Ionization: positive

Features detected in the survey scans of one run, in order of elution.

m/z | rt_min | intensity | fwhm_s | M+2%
450.066 | 11.62 | 5.8e4 | 23 | -
366.066 | 11.62 | 4.9e4 | 43 | -
830.588 | 11.65 | 2.9e5 | 33 | -
623.317 | 11.65 | 1.6e5 | 35 | -
623.567 | 11.65 | 1.6e5 | 26 | -
996.905 | 11.65 | 1.5e5 | 30 | -
831.255 | 11.65 | 1.5e5 | 29 | -
263.087 | 11.65 | 1.1e5 | 17 | -
997.106 | 11.65 | 9.5e4 | 30 | -
830.839 | 11.65 | 5.5e4 | 9 | -
462.992 | 11.67 | 2.4e5 | 30 | -
482.997 | 11.67 | 9.9e4 | 26 | -
389.082 | 11.67 | 6.1e4 | 17 | -
276.071 | 11.67 | 5.5e4 | 26 | -
432.055 | 11.67 | 4.6e4 | 20 | -
712.075 | 11.70 | 3.9e5 | 39 | -
233.015 | 11.70 | 5.6e4 | 43 | -
623.067 | 11.70 | 5.5e4 | 30 | -
244.045 | 11.70 | 5.4e4 | 21 | -
252.993 | 11.72 | 3.4e5 | 32 | -
338.071 | 11.72 | 2.2e5 | 18 | -
330.029 | 11.72 | 1.5e5 | 24 | -
645.130 | 11.72 | 9.0e4 | 15 | -
295.051 | 11.72 | 7.7e4 | 29 | -
997.305 | 11.72 | 6.7e4 | 26 | -
445.110 | 11.72 | 6.0e4 | 24 | -
265.049 | 11.72 | 6.0e4 | 15 | -
268.967 | 11.72 | 5.8e4 | 29 | -
291.082 | 11.72 | 4.8e4 | 14 | -
433.039 | 11.72 | 4.4e4 | 17 | -
362.062 | 11.75 | 4.5e5 | 15 | -
343.084 | 11.75 | 2.2e5 | 12 | -
746.098 | 11.75 | 1.0e5 | 21 | -
211.038 | 11.75 | 9.4e4 | 14 | -
308.108 | 11.75 | 6.9e4 | 18 | -
378.036 | 11.75 | 5.8e4 | 14 | -
340.059 | 11.75 | 5.5e4 | 14 | -
712.504 | 11.77 | 4.2e5 | 38 | -
712.791 | 11.77 | 1.6e5 | 17 | -
551.169 | 11.77 | 7.8e4 | 15 | -
311.112 | 11.77 | 7.2e4 | 14 | -
351.066 | 11.77 | 6.6e4 | 11 | -
997.506 | 11.77 | 4.8e4 | 15 | -
234.077 | 11.82 | 1.9e5 | 27 | -
238.038 | 11.82 | 1.2e5 | 11 | -
274.078 | 11.82 | 7.3e4 | 17 | -
467.996 | 11.82 | 5.9e4 | 15 | -
373.037 | 11.82 | 5.1e4 | 17 | -
250.051 | 11.85 | 4.7e4 | 30 | -
657.123 | 11.87 | 1.3e5 | 18 | -
831.423 | 11.87 | 9.2e4 | 44 | -
823.761 | 11.87 | 5.2e4 | 12 | -
830.755 | 11.90 | 3.4e5 | 38 | -
830.922 | 11.90 | 3.4e5 | 32 | -
711.931 | 11.90 | 1.7e5 | 44 | -
641.149 | 11.90 | 1.0e5 | 17 | -
830.340 | 11.90 | 5.6e4 | 35 | -
907.462 | 11.90 | 5.1e4 | 23 | -
270.148 | 11.93 | 2.4e5 | 44 | -
175.181 | 11.93 | 1.0e5 | 41 | -
618.163 | 11.93 | 9.6e4 | 17 | -
70.570 | 11.93 | 5.0e4 | 14 | -
146.165 | 11.95 | 2.4e5 | 17 | -
669.078 | 11.95 | 2.1e5 | 18 | 52
232.093 | 11.95 | 1.2e5 | 230 | -
484.116 | 11.95 | 1.1e5 | 15 | -
310.087 | 11.95 | 8.6e4 | 15 | -
284.098 | 11.95 | 5.9e4 | 182 | -
996.305 | 11.95 | 5.5e4 | 36 | -
72.081 | 11.95 | 4.5e4 | 27 | -
129.139 | 11.95 | 4.5e4 | 17 | -
845.165 | 11.95 | 4.4e4 | 9 | -
231.043 | 11.98 | 1.4e5 | 15 | -
651.114 | 11.98 | 1.2e5 | 15 | 23
613.199 | 11.98 | 1.0e5 | 14 | -
613.106 | 11.98 | 9.8e4 | 15 | -
185.038 | 11.98 | 5.5e4 | 15 | -
830.254 | 11.98 | 5.4e4 | 8 | -
613.225 | 11.98 | 4.9e4 | 12 | -
123.040 | 12.00 | 2.2e5 | 396 | -
195.025 | 12.00 | 1.9e5 | 14 | -
259.092 | 12.00 | 1.1e5 | 12 | -
368.082 | 12.00 | 9.8e4 | 20 | -
340.028 | 12.00 | 9.5e4 | 31 | -
248.076 | 12.00 | 8.8e4 | 18 | -
454.097 | 12.00 | 7.0e4 | 15 | -
590.089 | 12.00 | 6.5e4 | 17 | -
236.051 | 12.03 | 1.1e5 | 14 | -
324.085 | 12.03 | 7.3e4 | 17 | -
556.137 | 12.05 | 1.6e5 | 12 | -
612.126 | 12.05 | 6.1e4 | 20 | -
464.097 | 12.08 | 1.6e5 | 35 | -
117.114 | 12.08 | 1.4e5 | 17 | -
278.087 | 12.08 | 1.0e5 | 17 | -
207.109 | 12.08 | 8.5e4 | 17 | -
258.110 | 12.08 | 7.0e4 | 8 | -
245.077 | 12.10 | 1.8e5 | 15 | -
259.021 | 12.13 | 4.9e4 | 17 | -
428.084 | 12.15 | 4.7e5 | 21 | -
249.071 | 12.15 | 2.3e5 | 15 | -
